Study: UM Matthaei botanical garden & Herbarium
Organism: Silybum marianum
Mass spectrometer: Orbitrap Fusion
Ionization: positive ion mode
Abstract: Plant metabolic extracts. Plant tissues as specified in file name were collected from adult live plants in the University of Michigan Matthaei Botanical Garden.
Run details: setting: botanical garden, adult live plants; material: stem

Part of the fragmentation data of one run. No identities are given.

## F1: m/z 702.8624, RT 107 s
90.9773 5% / 158.9642 15% / 226.9513 100% /
242.9249 3% / 294.9392 6% / 362.9256 18% /
430.9120 5%

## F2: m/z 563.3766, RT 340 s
56.0124 5% / 82.9368 6% / 177.0882 91% /
207.0990 100% / 223.1300 43% / 253.1406 73% /
283.1512 30% / 329.1925 22% / 335.0733 8% /
335.1094 15% / 335.1652 7% / 423.9381 7%

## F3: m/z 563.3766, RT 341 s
66.8863 4% / 94.0509 4% / 154.9931 5% /
177.0883 89% / 193.1200 9% / 207.0991 100% /
223.1302 41% / 253.1405 65% / 283.1511 24% /
299.1830 6% / 329.1937 27% / 335.1636 16% /
369.2252 8% / 484.6718 5%

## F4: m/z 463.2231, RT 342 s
59.9056 2% / 82.9358 2% / 98.9974 1% /
112.1397 2% / 123.0554 4% / 135.0804 2% /
163.0727 4% / 177.0883 5% / 191.1064 9% /
207.0990 13% / 239.1252 2% / 253.1412 3% /
283.1505 4% / 287.0546 38% / 291.1935 3% /
322.1508 2% / 329.1941 2% / 335.1374 4% /
335.1732 4% / 335.2254 2% / 335.3070 2% /
463.2226 100%

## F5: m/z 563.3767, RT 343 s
79.9150 4% / 82.9243 4% / 100.0676 4% /
177.0883 88% / 193.1194 11% / 207.0989 100% /
223.1300 47% / 253.1409 68% / 283.1513 28% /
287.7337 5% / 299.1831 8% / 329.1936 25% /
335.1530 12% / 369.2257 6% / 424.0104 7%

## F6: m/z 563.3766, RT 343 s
82.9342 6% / 137.1572 5% / 177.0884 96% /
193.1196 10% / 196.1410 5% / 207.0988 100% /
223.1300 59% / 238.2927 5% / 253.1405 77% /
283.1510 27% / 299.1822 9% / 313.0302 4% /
323.7794 4% / 329.1941 28% / 335.1532 9% /
335.1931 11% / 423.9962 6%

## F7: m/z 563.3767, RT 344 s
59.0499 5% / 67.9209 3% / 159.0602 4% /
177.0883 82% / 193.1198 6% / 207.0988 100% /
223.1300 51% / 253.1406 77% / 283.1505 24% /
299.1829 6% / 329.1934 23% / 335.1561 6% /
335.1909 9% / 335.2522 5% / 335.3146 4% /
451.8985 4%

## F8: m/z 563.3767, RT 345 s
78.0014 3% / 82.9379 4% / 177.0885 95% /
193.1196 12% / 198.1117 5% / 202.2263 5% /
207.0989 100% / 223.1300 61% / 253.1405 72% /
272.7073 5% / 283.1509 25% / 299.1830 5% /
329.1940 23% / 335.1646 11% / 335.2015 7% /
338.6826 5% / 369.2266 6% / 388.4024 5%

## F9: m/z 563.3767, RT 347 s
79.1029 3% / 82.9289 4% / 100.9434 4% /
131.1075 3% / 139.0095 3% / 177.0885 95% /
193.1197 9% / 207.0990 100% / 223.1305 52% /
253.1406 78% / 283.1517 28% / 329.1935 25% /
335.0887 7% / 335.1303 10% / 335.1839 4% /
335.2041 3% / 369.2223 7% / 383.2477 4%

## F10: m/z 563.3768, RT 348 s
82.9330 5% / 131.1066 5% / 177.0884 98% /
193.1193 11% / 207.0990 100% / 223.1303 51% /
251.1239 3% / 253.1407 74% / 283.1513 21% /
299.1807 4% / 303.8138 4% / 327.7174 3% /
329.1924 24% / 335.1606 6% / 335.1976 8% /
335.2539 4%

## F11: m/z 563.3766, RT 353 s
67.0985 2% / 82.9367 4% / 100.8660 2% /
103.0819 2% / 104.1416 3% / 115.9666 2% /
149.0889 2% / 177.0883 88% / 193.1198 13% /
207.0988 100% / 223.1302 57% / 251.1236 3% /
253.1406 75% / 283.1518 25% / 299.1809 4% /
329.1931 25% / 335.1178 3% / 335.1530 6% /
335.2823 2% / 369.2252 5%

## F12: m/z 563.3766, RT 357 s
59.0500 2% / 177.0884 100% / 193.1194 11% /
207.0990 100% / 223.1303 52% / 251.1234 2% /
253.1409 74% / 283.1512 22% / 297.1662 2% /
299.1833 4% / 301.1631 2% / 329.1935 21% /
335.1614 5% / 335.2036 2% / 369.2248 5%

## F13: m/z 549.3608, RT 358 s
71.0694 5% / 77.0388 5% / 96.9197 5% /
163.0725 27% / 177.0883 100% / 179.1037 8% /
193.1199 12% / 207.0989 90% / 209.1135 9% /
223.1309 44% / 239.1254 22% / 253.1403 75% /
269.1354 13% / 283.1522 11% / 312.7414 6% /
315.1766 11% / 335.1243 13% / 335.1641 11% /
378.0094 6% / 436.8458 6%

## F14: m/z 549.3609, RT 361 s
111.8480 5% / 163.0727 37% / 177.0881 81% /
179.1040 10% / 181.2192 5% / 193.1193 7% /
207.0990 100% / 209.1141 12% / 223.1299 44% /
237.7892 5% / 239.1249 21% / 253.1411 56% /
269.1355 14% / 283.1509 11% / 315.1777 12% /
335.1194 10% / 335.1583 14% / 335.2264 7%

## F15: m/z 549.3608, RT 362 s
82.9258 6% / 90.0168 5% / 117.0169 6% /
147.1574 6% / 163.0723 35% / 177.0882 90% /
193.1199 11% / 207.0990 100% / 209.1143 9% /
214.8463 6% / 223.1302 37% / 239.1261 26% /
253.1407 75% / 269.1347 15% / 278.1544 6% /
283.1513 13% / 315.1770 11% / 335.0613 16% /
335.1008 9% / 356.0179 6% / 468.4301 6%

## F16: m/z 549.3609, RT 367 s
59.0501 4% / 63.0705 4% / 82.9362 6% /
87.8839 4% / 163.0724 31% / 168.9654 5% /
177.0883 91% / 179.1044 12% / 193.1192 10% /
207.0987 100% / 209.1147 14% / 216.0951 4% /
223.1300 47% / 239.1245 26% / 251.1247 4% /
253.1407 77% / 269.1359 14% / 315.1767 8% /
335.0426 10% / 335.0813 11% / 369.2252 8% /
549.3691 5%

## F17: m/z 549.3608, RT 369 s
59.0497 3% / 95.0246 3% / 131.1069 5% /
163.0729 36% / 177.0884 100% / 179.1042 12% /
193.1200 10% / 207.0989 95% / 208.8637 5% /
209.1143 12% / 223.1300 42% / 239.1252 15% /
253.1407 69% / 269.1362 9% / 283.1512 12% /
315.1761 8% / 369.2212 5% / 382.3908 3% /
441.7563 4%

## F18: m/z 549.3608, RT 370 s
59.0500 4% / 84.0971 4% / 125.1296 3% /
131.1072 4% / 163.0726 30% / 177.0884 100% /
179.1036 8% / 193.1199 16% / 194.1468 4% /
207.0989 91% / 209.1145 7% / 223.1300 43% /
239.1246 24% / 253.1406 74% / 269.1357 13% /
283.1505 11% / 315.1778 12% / 325.1995 4% /
363.2645 4% / 369.2230 7% / 401.9991 5% /
457.7702 4%

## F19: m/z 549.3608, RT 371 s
59.0105 3% / 131.1067 6% / 138.8986 4% /
143.9848 3% / 163.0726 29% / 177.0884 100% /
179.1039 11% / 193.1203 9% / 207.0988 91% /
209.1143 10% / 215.9344 4% / 223.1301 46% /
239.1244 22% / 253.1406 81% / 269.1360 15% /
283.1516 11% / 315.1758 10% / 335.0827 7% /
335.1249 12% / 369.2236 8% / 477.4350 4% /
485.2784 4%

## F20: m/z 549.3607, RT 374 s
54.9293 3% / 64.0506 3% / 131.1069 6% /
163.0725 44% / 177.0883 100% / 179.1034 8% /
193.1199 10% / 207.0990 87% / 209.1149 10% /
223.1305 44% / 228.7860 4% / 239.1256 23% /
251.1263 4% / 253.1406 86% / 269.1359 16% /
283.1499 10% / 315.1770 7% / 334.1469 4% /
369.2274 7%

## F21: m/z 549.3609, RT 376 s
82.9228 4% / 111.9833 4% / 131.1067 7% /
147.8648 4% / 163.0726 36% / 177.0884 95% /
179.1038 10% / 193.1203 11% / 207.0989 100% /
209.1145 8% / 223.1302 57% / 239.1242 22% /
248.1616 4% / 251.1241 5% / 253.1405 74% /
269.1348 22% / 283.1507 13% / 315.1774 10% /
335.0962 11% / 335.1350 6% / 369.2254 5% /
459.1542 4%

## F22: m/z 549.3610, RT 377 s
59.0499 4% / 59.9588 3% / 121.8432 3% /
131.1072 6% / 163.0727 40% / 177.0883 92% /
179.1044 11% / 193.1204 7% / 207.0990 100% /
209.1150 10% / 223.1300 53% / 239.1241 22% /
251.1252 4% / 253.1405 74% / 269.1355 18% /
283.1519 12% / 315.1767 7% / 325.1984 4% /
329.9624 4% / 335.0794 6% / 335.1183 12% /
402.7702 4%

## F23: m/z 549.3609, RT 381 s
92.9956 3% / 131.1065 5% / 163.0725 30% /
177.0882 86% / 179.1040 13% / 193.1201 9% /
207.0988 100% / 209.1150 14% / 223.1299 56% /
239.1246 27% / 251.1256 4% / 253.1408 90% /
269.1346 29% / 283.1508 20% / 285.1688 5% /
315.1774 17% / 335.0211 14% / 369.2264 8% /
413.2115 37% / 485.8161 4%

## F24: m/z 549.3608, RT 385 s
131.1070 6% / 163.0724 33% / 177.0882 100% /
179.1036 6% / 193.1201 7% / 207.0988 97% /
209.1144 10% / 223.1302 49% / 239.1254 26% /
251.1272 4% / 253.1407 67% / 269.1357 17% /
283.1515 9% / 315.1790 7% / 335.0901 12% /
335.1292 7% / 369.2250 10%

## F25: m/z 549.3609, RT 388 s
53.0333 5% / 61.8939 5% / 163.0727 31% /
177.0883 100% / 179.1034 12% / 193.1196 13% /
207.0991 84% / 209.1142 10% / 223.1303 52% /
239.1245 22% / 253.1407 65% / 269.1351 15% /
283.1508 13% / 315.1783 7% / 325.9731 5% /
335.0762 19% / 335.1495 6% / 369.2259 9% /
394.1306 5%

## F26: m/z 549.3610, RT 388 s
52.9796 4% / 68.0359 6% / 120.0256 6% /
126.8860 5% / 147.8590 5% / 163.0728 39% /
177.0883 93% / 179.1036 10% / 193.1201 7% /
207.0990 100% / 209.1147 10% / 223.1300 52% /
239.1254 20% / 253.1406 63% / 269.1349 20% /
283.1504 10% / 335.0557 15% / 335.0930 17% /
335.1492 9% / 335.2283 6%

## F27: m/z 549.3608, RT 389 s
59.0497 6% / 69.1016 5% / 82.9368 5% /
125.1142 6% / 131.1065 7% / 163.0724 28% /
177.0883 95% / 179.1044 11% / 191.9589 6% /
193.1190 10% / 201.1521 6% / 207.0988 100% /
209.1139 8% / 223.1305 46% / 239.1250 24% /
253.1405 49% / 269.1353 9% / 335.0963 26% /
369.2199 7% / 423.9424 8%

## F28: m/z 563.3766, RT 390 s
177.0883 100% / 193.1194 10% / 207.0989 90% /
223.1300 55% / 251.1246 2% / 253.1407 69% /
262.8744 2% / 283.1515 22% / 299.1832 5% /
329.1929 7% / 369.2236 6% / 375.4505 2% /
460.4531 2% / 499.3283 2%

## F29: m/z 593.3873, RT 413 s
59.0498 5% / 177.0879 100% / 193.1201 14% /
207.0988 91% / 223.1302 51% / 242.9179 8% /
253.1405 99% / 283.1499 40% / 299.1822 12% /
329.1931 16% / 335.0646 11% / 335.1064 21% /
335.2018 8% / 349.4330 7% / 354.4133 7%

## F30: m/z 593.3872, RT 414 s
177.0885 78% / 193.1197 14% / 207.0988 87% /
223.1304 47% / 253.1405 100% / 276.8232 6% /
283.1519 34% / 299.1834 11% / 329.1929 21% /
335.1210 12% / 335.1597 22% / 335.2237 7% /
404.2212 6%

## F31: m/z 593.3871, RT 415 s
87.0873 5% / 177.0883 88% / 207.0990 91% /
207.1302 5% / 223.1297 49% / 232.0241 5% /
253.1409 100% / 283.1506 28% / 299.1831 11% /
329.1935 17% / 335.1140 9% / 335.1512 19% /
369.2290 5% / 555.6607 6%

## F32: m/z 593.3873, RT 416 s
70.0089 6% / 73.9592 7% / 82.9324 9% /
113.1283 6% / 131.1071 7% / 177.0884 99% /
189.9960 7% / 193.1191 10% / 207.0988 100% /
223.1300 56% / 253.1408 99% / 283.1512 31% /
299.1837 8% / 324.7687 7% / 329.1929 19% /
335.1399 17% / 335.1772 14% / 590.7460 9%

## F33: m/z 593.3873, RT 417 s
72.8854 5% / 177.0881 79% / 193.1202 13% /
207.0990 93% / 219.8828 5% / 223.1307 51% /
253.1405 100% / 283.1516 27% / 299.1815 12% /
314.8877 6% / 329.1935 14% / 335.1435 20%

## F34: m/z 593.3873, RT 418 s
177.0883 87% / 193.1187 9% / 207.0988 84% /
223.1301 56% / 253.1410 100% / 283.1516 30% /
299.1809 10% / 329.1938 15% / 335.0920 8% /
335.1334 20% / 348.8575 6% / 430.4807 6% /
553.5261 8%

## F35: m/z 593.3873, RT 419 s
82.8804 6% / 87.9149 6% / 110.8454 6% /
177.0882 93% / 193.1188 12% / 204.7964 7% /
207.0988 100% / 223.1302 50% / 238.0791 8% /
253.1410 96% / 283.1509 33% / 299.1839 23% /
329.1935 15% / 335.1200 21% / 335.1632 14% /
350.0658 6%

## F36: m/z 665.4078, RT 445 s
59.0502 3% / 63.9729 3% / 117.0548 19% /
147.0655 7% / 177.0883 100% / 193.1194 12% /
193.1356 4% / 207.0990 57% / 223.1298 40% /
253.1403 31% / 283.1518 5% / 309.1306 4% /
325.1606 6% / 335.1158 4% / 335.1535 5% /
335.1864 5% / 355.1732 17% / 385.1827 8% /
420.2733 3% / 449.2341 6%

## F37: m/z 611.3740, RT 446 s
93.0702 1% / 123.0803 1% / 123.1168 1% /
259.2045 1% / 347.1797 25% / 349.1989 2% /
356.0727 2% / 433.2528 23% / 447.2411 2% /
465.2803 7% / 493.2742 33% / 526.1413 2% /
555.3669 2% / 579.3457 7% / 611.3743 100%

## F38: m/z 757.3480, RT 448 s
52.9319 2% / 184.0732 32% / 185.0757 5% /
721.3730 15% / 757.3466 100%

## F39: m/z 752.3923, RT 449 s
66.0083 2% / 107.0497 3% / 131.1063 5% /
135.0805 98% / 159.0798 2% / 173.0962 7% /
184.0738 5% / 191.1073 4% / 227.0831 100% /
265.1798 31% / 325.1798 26% / 327.1958 5% /
350.8773 3% / 511.2249 38% / 549.3188 22% /
643.2932 3% / 674.3161 3%

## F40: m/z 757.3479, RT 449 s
128.0483 2% / 184.0735 26% / 185.0768 4% /
325.2816 2% / 468.8224 2% / 595.5202 2% /
653.5339 2% / 721.3680 12% / 757.3466 100%

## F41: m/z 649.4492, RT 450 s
62.9694 2% / 131.1071 5% / 177.0883 82% /
193.1198 29% / 207.0992 47% / 223.1302 100% /
253.1409 55% / 269.1711 11% / 283.1520 5% /
299.1824 10% / 369.2230 3% / 449.1777 3% /
574.6646 3%

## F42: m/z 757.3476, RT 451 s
59.0601 1% / 61.8907 1% / 121.0397 1% /
184.0733 25% / 185.0763 4% / 721.3703 11% /
737.3564 2% / 757.3473 100%

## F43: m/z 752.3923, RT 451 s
107.0495 3% / 131.1068 3% / 135.0805 77% /
173.0959 6% / 184.0728 6% / 191.1076 2% /
209.1165 3% / 227.0833 100% / 265.1792 31% /
272.1089 2% / 325.1798 19% / 327.1952 9% /
451.0613 2% / 511.2245 38% / 549.3219 21%

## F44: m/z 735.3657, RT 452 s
71.0516 3% / 135.0805 100% / 173.0959 8% /
184.0735 19% / 191.1066 5% / 201.9784 3% /
227.0832 87% / 265.1799 25% / 325.1796 31% /
327.1941 6% / 500.4312 4% / 511.2233 25% /
549.3212 11% / 720.3351 4%

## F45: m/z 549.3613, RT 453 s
75.0447 3% / 131.1069 9% / 135.0805 100% /
161.0960 3% / 163.0726 28% / 173.0958 13% /
177.0882 77% / 179.1045 7% / 191.1068 4% /
193.1196 9% / 207.0989 74% / 209.1150 13% /
223.1301 41% / 239.1249 18% / 253.1406 70% /
265.1797 21% / 269.1348 11% / 283.1510 10% /
315.1778 9% / 325.1794 36% / 369.2247 3% /
457.2415 3%

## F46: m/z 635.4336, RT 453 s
59.0497 3% / 131.1066 5% / 163.0726 20% /
177.0882 100% / 179.1038 29% / 193.1198 29% /
207.0989 44% / 209.1153 10% / 223.1301 81% /
225.1459 2% / 239.1251 23% / 251.1251 4% /
253.1408 38% / 255.1561 6% / 269.1350 3% /
285.1660 3% / 293.1724 3% / 325.1992 4% /
335.1684 3% / 335.2016 3% / 339.2130 3% /
369.2250 3%

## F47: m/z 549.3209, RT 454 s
131.1067 6% / 135.0805 52% / 163.0725 26% /
173.0959 8% / 177.0882 76% / 179.1038 9% /
193.1199 8% / 207.0988 100% / 209.1144 13% /
223.1301 57% / 239.1251 25% / 251.1246 5% /
253.1405 100% / 255.1570 5% / 265.1798 13% /
269.1355 20% / 283.1512 19% / 315.1771 22% /
325.1783 27% / 327.1952 3% / 369.2235 10% /
549.3210 9%

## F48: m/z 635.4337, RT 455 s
59.0500 4% / 131.1068 8% / 163.0727 22% /
177.0883 100% / 179.1039 32% / 193.1198 33% /
207.0990 42% / 209.1147 7% / 223.1302 88% /
239.1248 21% / 251.1248 4% / 253.1407 38% /
255.1565 5% / 269.1359 4% / 269.1721 4% /
285.1665 5% / 293.1721 2% / 325.1994 2% /
339.2143 3% / 369.2221 3%

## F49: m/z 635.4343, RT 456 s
59.0499 4% / 131.1066 6% / 163.0725 23% /
177.0883 100% / 179.1039 31% / 193.1196 34% /
207.0988 45% / 209.1144 9% / 223.1301 95% /
239.1250 21% / 251.1250 4% / 253.1405 40% /
255.1566 6% / 267.1565 2% / 269.1363 3% /
269.1714 4% / 285.1670 5% / 293.1724 2% /
297.1677 3% / 325.1971 5% / 339.2136 4% /
369.2249 4%

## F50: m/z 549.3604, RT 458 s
59.0500 4% / 131.1067 4% / 163.0726 38% /
177.0883 100% / 179.1040 13% / 193.1198 11% /
207.0988 99% / 209.1146 9% / 223.1301 44% /
239.1250 28% / 251.1250 5% / 253.1406 73% /
255.1564 3% / 269.1354 17% / 283.1513 11% /
285.1665 2% / 315.1769 11% / 325.1986 3% /
337.1985 2% / 369.2242 5%

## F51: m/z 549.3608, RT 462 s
59.0500 4% / 69.0710 2% / 131.1069 6% /
135.0800 5% / 163.0726 39% / 177.0883 100% /
179.1042 11% / 193.1197 10% / 207.0990 84% /
209.1143 13% / 223.1301 48% / 239.1251 35% /
251.1246 2% / 253.1407 67% / 255.1569 3% /
269.1354 16% / 283.1513 9% / 285.1661 5% /
293.1720 2% / 315.1779 14% / 325.1981 2% /
369.2247 5%

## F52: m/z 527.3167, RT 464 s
263.1229 14% / 347.1780 3% / 349.1964 17% /
379.2062 100% / 423.2319 3% / 465.2794 75% /
497.3052 36% / 527.3185 10%

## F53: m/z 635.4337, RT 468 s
59.0499 4% / 131.1068 6% / 163.0727 26% /
177.0883 100% / 179.1040 33% / 193.1197 32% /
207.0989 41% / 209.1144 13% / 223.1301 80% /
239.1250 13% / 251.1255 4% / 253.1406 49% /
255.1565 5% / 267.1555 3% / 269.1716 4% /
285.1666 3% / 293.1714 3% / 297.1666 3% /
325.1987 5% / 339.2140 4% / 355.2069 3% /
369.2249 4%

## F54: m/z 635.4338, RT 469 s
59.0499 4% / 131.1068 5% / 163.0726 22% /
177.0883 100% / 179.1039 32% / 193.1196 31% /
207.0989 37% / 209.1145 11% / 223.1301 77% /
239.1249 22% / 251.1254 4% / 253.1406 33% /
255.1562 5% / 269.1384 2% / 269.1701 3% /
285.1668 5% / 293.1719 3% / 297.1675 3% /
325.1971 4% / 339.2144 3% / 355.2083 2% /
369.2245 3%

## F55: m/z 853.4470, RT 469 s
71.0498 8% / 173.0960 5% / 177.0883 63% /
207.0989 100% / 227.0841 16% / 235.1329 9% /
239.0834 27% / 253.1408 32% / 283.1515 51% /
301.1616 5% / 329.1936 25% / 547.2225 7% /
579.2504 17% / 595.2413 22% / 607.2471 11% /
609.2572 8% / 639.2710 26% / 641.2856 9% /
671.2957 14% / 681.3145 5% / 693.3152 6% /
725.3421 12%

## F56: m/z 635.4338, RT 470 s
59.0499 4% / 131.1068 6% / 163.0726 20% /
177.0883 100% / 179.1038 37% / 193.1197 30% /
207.0990 35% / 209.1146 8% / 223.1302 85% /
239.1248 43% / 251.1252 3% / 253.1406 24% /
255.1568 6% / 269.1359 6% / 269.1722 2% /
285.1669 9% / 293.1717 3% / 325.1991 3% /
339.2135 2% / 369.2244 4%

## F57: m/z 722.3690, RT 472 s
59.0614 3% / 98.0603 2% / 133.0652 3% /
135.0805 17% / 161.0961 10% / 173.0961 38% /
177.0885 2% / 191.1066 100% / 209.1169 3% /
232.1321 4% / 247.1335 3% / 267.1376 2% /
293.1527 2% / 305.1536 2% / 323.1641 29% /
722.3673 26%

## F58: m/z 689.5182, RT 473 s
177.0884 100% / 193.1198 72% / 207.0987 12% /
209.1511 3% / 223.1302 28% / 223.1511 2% /
239.1614 3% / 265.1768 12% / 295.1883 11% /
311.2181 3% / 337.2350 25% / 353.2285 2% /
353.2664 2% / 367.2449 5% / 383.2769 4% /
455.3318 7%

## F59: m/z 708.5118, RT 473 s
57.0707 2% / 335.1706 2% / 439.2038 10% /
495.2660 85% / 551.3289 100% / 607.3913 76% /
663.4537 55%

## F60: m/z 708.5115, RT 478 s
57.0706 2% / 439.2024 12% / 495.2656 89% /
551.3287 100% / 607.3914 86% / 663.4538 64%

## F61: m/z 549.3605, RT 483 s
59.0500 3% / 131.1069 6% / 163.0727 35% /
177.0883 100% / 179.1040 12% / 193.1196 10% /
207.0989 83% / 209.1146 13% / 223.1302 44% /
239.1250 31% / 251.1254 4% / 253.1406 65% /
255.1568 3% / 269.1356 15% / 283.1513 10% /
285.1656 3% / 293.1716 3% / 315.1777 9% /
325.1981 3% / 369.2252 4% / 481.2556 6%

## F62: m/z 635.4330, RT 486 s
59.0500 5% / 85.0766 6% / 131.1066 6% /
163.0727 23% / 177.0883 100% / 179.1040 28% /
193.1197 32% / 207.0990 40% / 209.1143 12% /
223.1301 80% / 239.1249 15% / 251.1253 3% /
253.1406 43% / 255.1558 6% / 269.1362 2% /
269.1717 5% / 285.1672 3% / 325.1968 4% /
339.2141 3% / 369.2251 4%

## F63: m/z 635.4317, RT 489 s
59.0499 5% / 131.1066 6% / 163.0727 22% /
177.0883 100% / 179.1040 30% / 193.1197 32% /
207.0989 41% / 209.1145 12% / 223.1302 82% /
239.1250 15% / 251.1258 4% / 253.1406 36% /
255.1570 4% / 269.1356 2% / 269.1717 3% /
285.1682 3% / 293.1717 2% / 297.1668 3% /
325.1976 4% / 339.2136 3% / 369.2232 4%
